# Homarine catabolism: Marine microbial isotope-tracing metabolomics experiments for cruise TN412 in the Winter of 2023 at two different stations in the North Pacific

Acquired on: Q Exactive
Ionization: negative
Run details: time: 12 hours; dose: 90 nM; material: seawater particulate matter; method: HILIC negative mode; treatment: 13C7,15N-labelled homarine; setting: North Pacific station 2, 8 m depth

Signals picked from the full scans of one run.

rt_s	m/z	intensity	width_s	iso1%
689	148.961	1.4e5	18	-
689	154.061	4.9e4	11	-
690	243.099	1.3e5	12	-
690	129.091	7.1e4	39	-
690	61.027	4.0e4	9	-
690	280.906	3.7e4	14	-
691	115.075	2.0e5	24	-
691	111.055	1.5e5	21	-
691	148.112	4.2e4	10	-
691	80.011	4.0e4	15	-
692	91.021	1.8e5	16	-
692	128.034	5.1e4	26	-
692	137.046	4.4e4	14	-
693	138.030	6.0e4	17	-
693	146.054	4.5e4	15	-
694	88.039	1.5e5	11	-
694	94.040	5.0e4	17	-
694	150.030	4.9e4	29	-
694	330.061	4.6e4	17	-
695	95.975	1.3e5	24	-
695	165.040	4.7e4	24	-
695	116.034	3.9e4	14	-
696	61.004	5.3e4	24	-
696	95.060	3.9e4	12	-
696	84.027	3.8e4	46	-
698	78.958	5.3e4	14	-
698	130.027	5.2e4	8	-
698	151.050	4.4e4	9	-
699	318.096	2.7e5	10	15
699	87.044	2.4e5	54	-
699	197.022	1.2e5	10	-
699	79.956	8.1e4	12	-
699	61.027	6.1e4	21	-
699	127.025	5.8e4	9	-
699	292.072	4.7e4	12	-
699	125.003	4.5e4	13	-
700	171.006	3.7e5	11	-
700	61.017	1.9e5	7	-
700	256.096	1.0e5	10	-
700	211.912	4.9e4	21	-
701	96.976	2.4e5	19	-
701	210.932	1.1e5	13	-
701	173.957	1.1e5	12	-
701	321.050	8.7e4	13	-
701	155.946	4.6e4	10	-
702	154.947	3.9e5	11	-
702	208.934	3.9e5	10	-
702	134.960	1.8e5	13	-
702	78.966	7.1e4	14	-
702	148.062	3.8e4	15	-
703	232.925	7.9e4	8	-
703	174.954	7.9e4	9	-
703	77.968	7.0e4	10	-
703	194.906	6.7e4	16	-
703	200.057	4.9e4	39	-
703	170.996	4.7e4	31	-
703	212.018	4.0e4	51	-
704	61.017	3.7e5	4	-
704	140.965	1.5e5	24	-
704	286.912	6.2e4	9	-
704	178.036	4.5e4	10	-
705	166.054	3.2e5	123	-
705	115.075	2.1e5	192	-
705	150.937	4.8e4	20	-
705	214.933	4.6e4	29	-
705	235.953	4.5e4	10	-
706	192.972	3.8e4	5	-
707	198.956	6.4e4	19	-
707	116.034	3.9e4	5	-
707	80.011	3.8e4	7	-
709	61.027	6.6e4	20	-
710	249.970	6.5e4	216	-
710	135.970	4.5e4	6	-
710	174.974	3.8e4	6	-
711	211.038	1.7e5	11	-
713	276.102	9.1e4	10	-
713	347.033	5.1e4	9	-
714	329.034	5.9e4	13	-
714	230.105	3.9e4	13	-
715	289.042	1.0e5	13	-
715	275.099	5.3e4	8	-
716	280.104	7.6e4	13	-
716	61.004	6.2e4	23	-
717	122.035	2.9e5	14	-
717	289.054	1.3e5	11	-
717	195.051	9.5e4	9	-
717	138.019	5.9e4	25	-
717	143.035	4.6e4	6	-
718	145.061	2.3e5	11	-
718	331.115	1.2e5	10	-
718	287.125	5.9e4	10	-
718	135.970	4.8e4	15	-
718	188.094	4.6e4	10	-
720	63.999	8.6e4	28	-
720	204.089	6.1e4	15	-
720	155.036	6.1e4	13	-
720	147.056	5.8e4	37	-
720	117.019	5.0e4	18	-
721	171.067	2.9e5	20	14
721	114.019	7.9e4	37	-
